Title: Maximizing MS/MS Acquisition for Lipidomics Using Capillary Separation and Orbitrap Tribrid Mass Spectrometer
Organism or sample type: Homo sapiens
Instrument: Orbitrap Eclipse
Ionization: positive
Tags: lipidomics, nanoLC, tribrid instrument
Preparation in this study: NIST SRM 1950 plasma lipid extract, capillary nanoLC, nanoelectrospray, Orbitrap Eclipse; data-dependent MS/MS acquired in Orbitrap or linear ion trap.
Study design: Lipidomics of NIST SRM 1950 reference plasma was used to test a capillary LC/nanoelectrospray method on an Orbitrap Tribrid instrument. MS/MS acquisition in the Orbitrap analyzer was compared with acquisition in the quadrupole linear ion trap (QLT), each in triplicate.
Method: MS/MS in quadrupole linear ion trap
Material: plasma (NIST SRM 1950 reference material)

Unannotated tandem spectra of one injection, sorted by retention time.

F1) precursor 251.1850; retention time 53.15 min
56.9030	308
58.9181	957
59.9731	460
88.0281	214
96.1060	130
98.9150	117
101.0531	227
102.1060	999
136.8971	127
149.0320	156
150.0390	324
195.9661	497
234.1291	244
235.0090	694

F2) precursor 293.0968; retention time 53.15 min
56.9510	71
59.0400	205
81.0090	77
95.0800	48
101.0490	999
123.1050	697
148.9651	111
173.1131	45
197.1350	53
214.8470	37
237.0080	40
247.0040	34
275.1620	69
278.8460	37

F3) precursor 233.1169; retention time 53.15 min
44.9520	164
56.9760	999
59.0061	409
80.9340	174
95.0360	147
98.9630	156
105.0770	165
107.0820	156
121.0230	222
149.0751	148
159.0330	261
177.0070	276
177.9821	135
215.1900	228

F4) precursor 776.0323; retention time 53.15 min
102.1151	339
386.7470	655
428.7710	565
443.9011	194
470.7241	434
512.8491	999
516.7130	247
544.9191	532
580.9790	452
594.0890	314
607.7940	203
608.1321	192
623.9660	208
718.0120	580

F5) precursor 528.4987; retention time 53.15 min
84.9851	39
88.0610	50
102.0740	999
103.0620	170
104.1011	203
184.0190	260
202.0961	23
256.0110	20
511.3780	40

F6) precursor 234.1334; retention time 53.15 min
44.9171	194
54.9750	125
71.0031	75
88.9560	103
99.0891	109
101.1020	145
111.0620	512
128.9670	117
146.9510	63
155.0230	856
173.0181	947
199.0061	67
206.1160	60
217.0860	999

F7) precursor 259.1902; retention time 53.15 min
54.9270	556
95.0970	357
97.0610	351
98.9750	999
111.1020	607
121.1600	436
122.9821	924
128.9510	531
132.8490	465
147.0001	355
175.0781	520
185.0941	441
189.0801	446
217.1821	715

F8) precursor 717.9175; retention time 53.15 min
88.0381	656
184.0591	722
429.6650	414
430.0310	325
443.7560	380
471.7710	377
472.1400	341
485.8460	517
496.7950	504
510.9130	332
513.8680	999
524.8650	805
566.9430	511
582.0060	463

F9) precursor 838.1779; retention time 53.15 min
102.0350	999
184.2130	113
356.9840	86
384.6560	60
400.8330	77
468.8600	292
510.8500	88
517.1800	60
525.9070	170
553.0090	537
554.8060	64
577.9741	63
584.9210	125
792.9840	85

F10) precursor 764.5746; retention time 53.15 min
102.1011	999
103.0600	113
132.9620	24
184.0550	42
194.9511	37
263.2000	29
324.1601	24
399.1130	36
413.8871	36
438.3280	27
494.5910	35
529.8050	26
550.6510	29
624.4970	40

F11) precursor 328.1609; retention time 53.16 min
56.9891	104
73.0450	76
91.1070	68
99.0650	274
102.0291	42
122.9530	39
152.9620	71
154.1610	62
221.0360	759
224.9751	194
226.8701	38
233.1510	36
239.0251	999
252.1301	45

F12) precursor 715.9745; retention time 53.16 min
385.8570	490
427.8150	925
442.8051	400
468.9250	336
469.8151	700
484.8340	298
494.8541	261
510.9250	310
511.8180	999
515.8130	339
522.9481	281
564.8840	440
579.9780	576
607.0740	382

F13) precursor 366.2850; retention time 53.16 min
59.0080	497
68.9790	152
71.0380	199
82.8700	177
88.0940	999
95.0560	103
101.0970	491
102.1260	136
103.0500	116
108.9090	120
114.9800	345
263.8351	185
331.0941	120
349.3951	119

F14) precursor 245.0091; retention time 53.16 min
72.9490	298
74.0691	149
84.0400	573
95.0860	169
98.9800	999
111.0250	257
118.9960	395
135.1331	231
145.0380	166
160.9850	184
162.9340	581
175.1590	198
216.9400	266
227.2230	186

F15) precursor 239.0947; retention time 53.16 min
56.9910	161
58.9041	148
73.0180	290
84.9800	140
89.0271	249
91.0740	250
97.0780	128
102.1000	173
103.1271	504
158.0580	215
162.1410	184
170.0670	251
211.8981	123
222.0830	999

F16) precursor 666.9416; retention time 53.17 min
70.9101	56
95.0861	67
161.0251	122
369.3610	999
416.6901	144
431.9440	58
458.6501	77
499.7440	87
500.9150	102
514.9250	77
515.8280	210
542.9460	150
624.6250	70
624.9720	145

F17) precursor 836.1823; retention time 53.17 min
102.0301	898
183.8820	608
184.1910	845
185.0760	213
299.0150	202
300.9570	185
355.1830	224
398.7000	188
466.9431	237
481.9430	285
523.6770	316
550.8870	999
555.7211	193
818.2571	215

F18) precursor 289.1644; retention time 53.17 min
54.9890	262
85.0290	153
88.0110	181
94.9151	191
99.0940	999
109.0730	158
121.0960	324
125.0220	180
135.0490	154
147.0441	155
162.9790	208
179.1700	157
228.9650	318
270.9671	189

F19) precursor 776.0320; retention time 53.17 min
102.1330	999
356.8751	400
429.8060	252
471.7880	366
513.0090	276
513.7040	498
514.2681	343
516.8420	288
517.9840	426
525.2881	342
549.8041	289
582.0440	272
718.9700	517
743.7031	257

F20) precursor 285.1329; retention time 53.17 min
54.9851	458
56.9940	668
63.0050	254
81.0900	274
83.0380	292
88.0840	472
95.0800	308
99.0530	999
142.0650	977
143.0791	619
144.0090	552
161.0481	364
243.0070	291
269.0431	938

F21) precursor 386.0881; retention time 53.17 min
73.0030	105
90.9660	174
149.0600	111
221.1530	132
222.1220	231
224.9740	478
226.0460	500
226.8630	97
239.0230	193
239.8640	131
240.1660	125
295.9821	136
299.9750	174
357.7040	999

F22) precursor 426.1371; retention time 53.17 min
58.9600	46
94.9710	45
101.1070	234
102.0520	62
184.1970	75
228.9850	999
231.0800	90
271.0780	624
289.1510	49
348.9310	214
355.7491	819
369.8340	81
383.9530	175
426.1420	47

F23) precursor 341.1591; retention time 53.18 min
56.9850	371
71.0610	196
73.0381	860
73.9981	382
90.9700	999
91.9420	231
94.9581	107
99.0230	335
99.9820	173
102.0690	172
129.0380	99
150.0060	72
300.3120	72
325.9730	526

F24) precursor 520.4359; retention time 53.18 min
88.8890	33
102.1100	999
104.1170	168
168.1051	33
184.0320	279
240.8590	22
299.2831	69
300.1510	63
502.3020	29

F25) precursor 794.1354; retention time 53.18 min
102.1411	999
121.0480	74
184.0180	155
315.0460	116
316.1050	60
427.0511	105
482.7130	80
550.1090	138
581.8320	93
582.6720	58
583.2730	60
715.1080	99
774.6570	63
776.5810	110

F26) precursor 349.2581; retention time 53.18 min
57.0120	60
88.1230	277
97.0140	26
99.0610	31
102.1380	999
147.0201	411
148.9670	105
213.1780	51
228.9791	292
261.1780	28
284.8900	32
289.1100	28
314.2560	37
331.0560	50

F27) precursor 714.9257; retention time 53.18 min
120.9680	176
383.7640	547
425.8900	330
440.7161	265
467.7920	711
509.9510	999
513.8700	362
536.8391	201
541.8860	237
551.7321	195
562.9420	208
577.9260	428
605.0720	255
697.2441	242

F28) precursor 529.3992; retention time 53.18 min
60.0530	97
85.9980	35
87.9120	74
89.0740	74
103.1161	775
104.0630	670
144.9911	76
184.1060	999
202.0640	37
242.8920	39
336.9450	55
346.2850	59
511.3300	203
511.7991	41

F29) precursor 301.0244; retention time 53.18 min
56.9941	508
88.0781	556
95.0180	699
112.9291	515
133.1530	720
135.1210	579
173.0270	911
210.9560	999
213.0710	480
218.9840	549
227.1881	625
254.8970	997
259.2950	534
283.1431	723

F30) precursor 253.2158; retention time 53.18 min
56.9361	612
69.1030	263
81.0081	383
95.0830	250
97.0980	281
98.9110	882
103.0540	221
109.0811	241
123.0240	311
133.1250	257
140.9621	750
178.9230	266
196.9711	999
235.0401	190

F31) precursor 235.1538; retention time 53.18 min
81.0210	31
95.0070	52
101.1001	58
107.0560	37
109.1320	43
118.1050	64
121.1180	39
123.1140	83
133.0830	36
137.0441	31
147.0011	37
163.1441	38
179.1171	999
217.0851	57

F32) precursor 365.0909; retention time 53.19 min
56.9920	531
87.8840	928
140.8961	500
183.0151	403
197.0561	478
241.9820	999
275.1490	417
297.8881	453
307.6720	454
308.2420	568
308.6920	362
309.2360	455
336.9171	466
354.7650	775

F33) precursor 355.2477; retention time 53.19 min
56.9740	247
59.0620	999
70.9580	155
87.0570	939
87.9611	357
98.9210	172
101.0880	321
102.0630	130
103.1230	561
117.0150	179
219.9950	122
229.2240	108
293.9030	133
309.3340	192

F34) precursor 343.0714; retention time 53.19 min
56.9940	167
68.9890	174
73.0400	869
75.0420	160
90.9710	999
92.9430	157
102.0960	683
104.9921	818
163.0390	902
255.0560	372
282.9720	316
301.1340	179
325.1810	160
326.8860	366

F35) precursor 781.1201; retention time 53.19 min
120.8390	152
146.8821	306
395.7210	177
425.8310	399
440.9460	176
467.8311	429
508.9460	184
509.8240	205
525.0170	236
551.6730	157
552.0250	822
556.8921	170
583.8030	999
722.6520	171

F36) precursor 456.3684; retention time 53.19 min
56.9280	209
74.0950	999
97.1240	218
102.8760	170
109.0430	240
184.1540	187
242.1051	249
245.2040	180
275.0261	305
355.2641	235
356.7650	265
386.7701	241
418.8180	158
428.3111	194

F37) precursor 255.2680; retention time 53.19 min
55.0260	389
56.9880	999
68.9770	783
70.9470	397
83.0530	383
84.8870	256
95.0640	290
97.0130	383
98.9520	325
109.1431	343
114.0711	383
142.0790	585
199.0651	214
237.1341	186

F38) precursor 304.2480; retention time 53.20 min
54.9350	51
56.9100	42
68.9700	358
81.0800	40
88.0981	53
95.0041	38
99.1280	150
111.0650	999
113.0350	108
117.1281	60
143.1291	64
199.0071	51
214.9840	61
244.1360	51

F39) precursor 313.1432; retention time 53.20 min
54.9531	447
56.9340	410
71.0460	394
81.0391	485
91.0900	460
92.1130	422
121.0841	351
139.1331	999
149.1290	593
151.0260	199
185.1230	209
203.0921	607
225.0950	254
226.1120	477

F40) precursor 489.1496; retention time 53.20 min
74.1030	253
91.0360	104
95.0920	105
105.0980	999
122.9800	852
167.0800	128
221.1800	112
223.1791	128
328.1630	101
411.1440	598
418.9020	887
419.3351	382
471.2371	170
485.0191	104

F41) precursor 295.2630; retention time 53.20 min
56.9410	84
73.0010	230
90.9390	237
225.0750	999
226.8990	175
249.0971	25

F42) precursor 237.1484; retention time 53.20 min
56.9500	839
59.0040	999
69.0810	551
81.0910	375
93.0591	405
94.9820	651
97.0540	342
105.0030	404
107.1270	549
135.0920	429
145.1160	528
163.0760	382
181.0280	473
219.2710	513

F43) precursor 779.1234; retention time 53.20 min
88.1011	763
102.1290	999
428.9311	367
486.8221	301
507.9241	234
513.8771	507
524.8780	228
550.0060	944
555.9590	263
556.3541	241
582.1830	569
718.7930	272
720.6020	313
729.4841	255

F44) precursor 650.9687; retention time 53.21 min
354.6590	79
382.7231	311
398.7000	244
424.7020	252
425.1241	131
439.9870	104
442.7560	85
466.8930	339
481.7050	231
509.0210	659
523.8771	395
551.0081	999
555.8410	135
582.9950	334

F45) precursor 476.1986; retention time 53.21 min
88.0660	999
142.0340	989
167.0370	327
222.0880	394
226.0911	372
226.9471	324
227.9501	322
239.1140	313
241.1500	352
298.1701	401
300.1920	329
301.0260	390
302.0211	403
372.1691	759

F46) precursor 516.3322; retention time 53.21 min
102.1290	999
103.0680	28
118.1380	33
119.0920	121
127.0060	28
232.1900	55
263.1601	32
327.0700	47
346.0930	23
355.1230	59
362.0610	23
370.0921	28
429.2941	26
446.0260	40

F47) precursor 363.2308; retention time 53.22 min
56.9840	198
102.1330	999
149.0170	502
194.9720	34
250.9300	63

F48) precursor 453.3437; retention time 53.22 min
102.1140	595
109.0291	55
120.9950	65
123.1120	53
209.1840	310
210.0870	203
213.1650	55
234.1600	82
336.2420	151
355.3910	58
355.8540	66
393.0640	113
417.3351	53
435.3720	999

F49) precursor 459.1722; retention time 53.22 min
91.0141	439
148.9790	642
150.1821	315
158.9700	466
167.0940	821
168.0231	646
221.1050	703
224.9440	999
225.9390	944
239.0370	798
240.1280	798
298.7180	356
299.0770	403
299.9510	698

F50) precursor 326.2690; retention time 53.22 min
56.9700	110
58.9651	267
71.0420	79
83.0661	30
85.0410	63
88.0650	104
101.9980	28
121.1540	56
142.1200	24
169.0160	22
183.0040	54
241.8951	999
283.9111	50
309.2201	22

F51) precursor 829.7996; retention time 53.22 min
83.0220	74
110.9861	48
125.0921	39
183.9630	210
272.2260	94
273.2590	42
308.3701	51
523.4260	175
570.5261	999
570.9010	64
576.7810	38
646.4760	58
740.2690	45
811.7570	36

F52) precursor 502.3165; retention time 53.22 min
74.0380	103
88.1001	999
89.0191	55
102.1050	165
103.1090	32
119.0781	32
133.0911	34
239.2681	32
308.3460	65
359.1270	52
360.9570	27
374.3501	46
413.9340	25
485.1050	28

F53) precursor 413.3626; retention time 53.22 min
56.9740	96
71.0430	116
81.0131	63
88.0490	104
100.9080	75
102.1150	999
110.9790	126
129.1091	177
141.9910	69
189.1450	79
301.2890	58
314.0461	79
356.0701	116
358.0060	93

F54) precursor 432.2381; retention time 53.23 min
72.9650	82
90.9380	85
98.9440	116
102.1160	279
119.0950	999
135.1030	453
148.9721	91
167.0070	121
253.1090	74
285.3221	77
345.1790	75
360.0641	76
361.9290	133
415.1580	88

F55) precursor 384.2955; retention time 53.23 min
56.9191	391
74.0911	140
80.9360	194
88.0640	412
97.0601	166
102.1240	495
111.1311	199
123.1430	130
175.0431	381
197.0510	141
198.0610	148
202.0310	175
338.1590	409
356.7170	999

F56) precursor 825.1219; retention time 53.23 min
88.0400	693
238.9910	271
314.8831	201
325.6730	221
540.4200	166
551.5421	999
552.0831	164
552.8690	151
553.9960	238
565.9300	157
616.8831	164
668.8990	172
793.9170	151
807.1480	236

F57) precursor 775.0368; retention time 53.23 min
314.3560	224
315.2880	305
355.7310	237
383.6790	410
425.8060	562
440.8071	210
467.7950	390
509.8441	999
513.7191	256
541.9330	263
552.0121	198
577.9481	491
604.9141	406
715.0640	506

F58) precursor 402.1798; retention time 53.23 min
72.9960	77
99.0301	999
100.1021	341
166.8600	105
171.1480	140
221.0910	170
222.0660	213
225.0621	317
225.9550	417
239.0410	180
240.0310	250
296.2061	235
300.0951	166
314.0980	131

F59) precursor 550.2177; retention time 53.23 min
221.0980	78
222.0960	107
223.0790	86
225.0460	88
239.0690	157
240.0750	178
240.9971	119
300.0760	66
356.9980	209
383.7791	68
384.9730	795
426.8770	999
468.9010	630
510.8921	287

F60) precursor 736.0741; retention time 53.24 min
74.0570	459
88.0701	999
355.7631	254
425.6750	384
467.7340	213
481.8021	212
509.8830	463
524.7631	337
539.2120	199
551.8580	931
552.2180	260
556.9001	279
583.9810	320
621.1380	264

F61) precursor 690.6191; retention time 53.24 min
83.1000	76
101.9821	72
135.0630	113
147.0930	97
161.1540	104
183.9070	195
243.1460	88
356.6611	74
369.3741	999
482.9280	103
506.8590	116
549.0491	284
581.0220	86
592.6291	92

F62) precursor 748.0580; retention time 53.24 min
88.0970	999
102.0750	141
184.1441	47
430.9940	46
456.7210	57
518.7631	48
540.9050	59
563.9170	50
566.7300	52
593.9910	46
600.0770	47
624.8800	165
642.3250	51
687.7850	44

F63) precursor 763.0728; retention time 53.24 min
88.0601	425
102.0941	999
276.8760	114
281.0570	100
286.2860	172
354.9530	94
383.4300	118
426.0521	78
440.7671	102
470.2910	92
483.9780	86
495.7650	77
620.0820	114
717.5840	90

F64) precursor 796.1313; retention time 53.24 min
102.0100	999
103.0540	106
358.8760	39
388.9030	37
475.1691	50
527.0781	63
529.0100	39
540.4291	76
544.8010	67
560.7541	40
567.4241	49
587.5740	37
588.0071	79
637.9490	40

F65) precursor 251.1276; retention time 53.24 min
56.9290	114
58.9311	999
95.0240	111
99.0291	223
111.0640	34
117.1131	27
120.0250	77
121.0161	36
135.0771	31
149.0370	257
152.9771	62
191.1201	30
214.9901	27
233.0860	139

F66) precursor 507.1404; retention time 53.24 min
74.0781	154
88.0430	255
123.1021	999
123.9401	150
354.0470	527
381.3590	418
381.8530	487
382.1600	284
423.4880	145
423.9221	351
465.8141	292
475.1390	203
479.7690	210
481.8900	161

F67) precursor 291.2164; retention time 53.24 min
56.9360	480
70.9850	119
81.0310	137
85.0401	173
104.9480	221
109.1011	222
121.0100	999
123.1080	155
133.1240	116
174.9610	141
179.0461	124
191.2000	115
197.0000	339
273.0201	163

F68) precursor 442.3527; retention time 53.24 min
56.8981	113
58.9210	367
60.0280	68
97.1180	85
99.0260	999
100.0700	477
102.0441	555
117.0660	135
200.1850	77
219.2050	76
352.2250	291
353.0840	359
372.9010	158
400.9150	143

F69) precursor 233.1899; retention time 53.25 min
56.8990	999
58.9110	411
68.9791	235
81.0601	260
82.9611	330
105.0500	321
106.9581	367
135.0241	264
144.9330	372
149.0191	392
177.0920	607
187.0841	213
204.8541	243
215.0180	282

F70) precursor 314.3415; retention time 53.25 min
54.8921	794
57.0260	47
71.0300	24
79.0440	37
81.0660	416
85.0790	33
91.0230	784
91.9840	508
99.0691	129
148.9451	360
150.0170	261
153.0420	36
225.0820	999
225.9261	32

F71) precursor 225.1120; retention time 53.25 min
54.9211	464
55.9120	147
78.9750	179
81.9191	86
84.9570	100
91.0550	85
95.0531	83
104.9891	296
105.9710	145
106.9550	720
120.0810	999
152.9671	291
182.9780	156
198.0180	85

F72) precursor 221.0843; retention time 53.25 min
56.9880	39
69.0580	26
72.9930	192
75.0281	61
91.0321	134
92.9810	72
109.1060	30
121.0471	29
135.0110	23
139.1220	26
144.9320	26
149.0341	999
177.1190	66
209.0130	51

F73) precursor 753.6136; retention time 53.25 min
125.0691	21
184.0370	999
185.0870	296
186.0310	142
481.5700	24
570.9170	27
684.7960	22

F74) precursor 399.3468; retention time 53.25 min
57.0251	397
71.0730	193
82.9730	166
101.0451	218
111.0400	330
129.1550	128
198.8641	133
221.1150	213
249.0050	202
267.2401	359
277.2640	188
356.7360	429
358.8060	276
372.7500	999

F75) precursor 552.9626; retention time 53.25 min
221.0150	34
222.0600	38
223.0441	26
225.1360	33
227.0871	24
239.0040	45
241.0470	43
357.0440	82
383.9770	30
384.7780	999
398.6551	25
426.9030	656
468.8701	431
510.9390	197

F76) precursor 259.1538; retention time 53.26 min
54.9340	999
94.9170	786
98.9120	461
101.0861	457
111.0790	734
123.0091	741
128.9140	640
133.0381	636
147.0100	583
175.0240	607
184.9490	402
203.1201	662
216.9890	562
241.2160	409

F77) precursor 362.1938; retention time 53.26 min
82.9870	212
88.1060	999
99.0641	479
102.0160	509
103.0840	204
171.8241	217
187.0010	218
206.1961	261
319.9370	311
327.0890	253
328.0640	241
333.2750	219
344.1710	451
345.1260	251

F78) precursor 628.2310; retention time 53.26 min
88.0840	442
149.0700	601
221.0080	511
223.0660	628
227.1900	999
239.0540	631
240.0901	565
241.0571	839
297.1281	868
299.0250	364
301.1511	505
371.1681	809
373.0360	461
540.2260	350

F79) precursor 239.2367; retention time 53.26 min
57.0490	308
58.9720	107
68.9970	116
73.0310	438
89.0130	434
91.0190	550
95.0420	112
102.1051	999
105.0320	342
109.0380	149
123.0331	174
133.1041	99
195.1011	96
221.0901	740

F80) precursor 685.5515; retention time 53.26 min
73.0230	85
149.0681	75
167.0080	77
225.0810	97
300.1851	91
355.0990	161
356.0130	85
358.9470	219
359.9801	268
429.1100	103
430.0580	176
430.3980	75
570.6150	999
663.8121	100

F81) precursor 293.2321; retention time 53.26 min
56.9310	107
58.9580	102
81.0900	57
101.0831	999
109.0590	72
123.0500	732
135.1550	43
149.0260	175
159.0620	39
165.1880	56
196.9550	91
217.1681	38
236.8820	48
237.1981	97

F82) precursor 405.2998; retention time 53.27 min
56.9720	495
71.0300	450
85.0951	704
102.0791	408
148.9440	999
226.0870	800
227.0541	835
228.0940	816
241.0850	520
242.0810	516
296.0850	354
297.2471	375
297.9740	669
301.8990	684

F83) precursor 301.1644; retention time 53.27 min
56.9910	382
68.9950	269
71.0521	245
98.9720	543
133.0910	532
147.1061	282
172.9451	370
175.0500	257
199.1180	251
212.9810	258
227.1540	302
241.0310	292
255.1240	999
283.0300	716

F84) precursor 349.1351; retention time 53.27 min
56.9240	76
60.0360	57
88.0760	279
95.0450	36
101.1381	60
102.1391	999
119.0811	38
121.0420	50
134.9330	50
147.0161	466
149.0170	151
228.9830	186
307.0491	38
330.9910	42

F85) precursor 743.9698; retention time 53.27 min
357.0041	117
413.0161	191
426.9641	135
427.9510	168
454.8271	571
469.7730	300
484.0200	106
496.9070	676
511.8860	900
525.8431	212
538.9141	993
578.8500	161
579.2541	97
620.8721	999

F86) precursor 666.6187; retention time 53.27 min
135.1650	42
147.0170	102
149.0790	47
175.1090	44
203.2250	49
229.1000	47
233.2581	42
243.1830	53
259.2190	64
369.3260	999
458.6761	58
542.7130	90
624.8541	48
666.6121	43

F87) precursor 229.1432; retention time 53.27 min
54.9390	395
57.0590	145
68.9570	467
73.0680	111
83.0370	208
88.0920	170
95.0410	191
100.1131	999
100.9700	107
105.0171	193
108.0840	115
114.0841	209
115.0840	132
150.9940	185

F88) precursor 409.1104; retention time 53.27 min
71.0770	55
95.0460	51
102.0740	144
109.0880	60
120.9561	95
229.0450	999
246.8140	90
270.9631	348
271.3060	229
288.9640	81
333.1610	75
380.3340	71
382.9841	64
391.3770	48

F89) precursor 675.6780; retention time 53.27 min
184.1090	279
355.7390	258
369.3411	578
383.7200	664
399.0160	201
425.7700	377
440.7281	229
467.5421	287
467.9190	502
482.8670	201
509.8101	248
510.1630	365
524.9150	338
551.9990	999

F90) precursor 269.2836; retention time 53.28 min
55.0031	325
56.9540	109
69.0490	48
71.0500	42
81.0800	73
82.9540	69
85.0360	29
95.0941	31
97.0710	51
99.0451	999
109.0640	25
153.0151	27
213.0560	35
240.9801	27

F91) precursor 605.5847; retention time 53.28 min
67.0020	236
71.0320	134
81.0970	193
83.0960	122
109.0930	266
120.9680	162
137.0621	135
149.0790	121
299.3190	882
346.2970	999
499.8630	143
564.1080	162
570.2161	129
570.6151	962
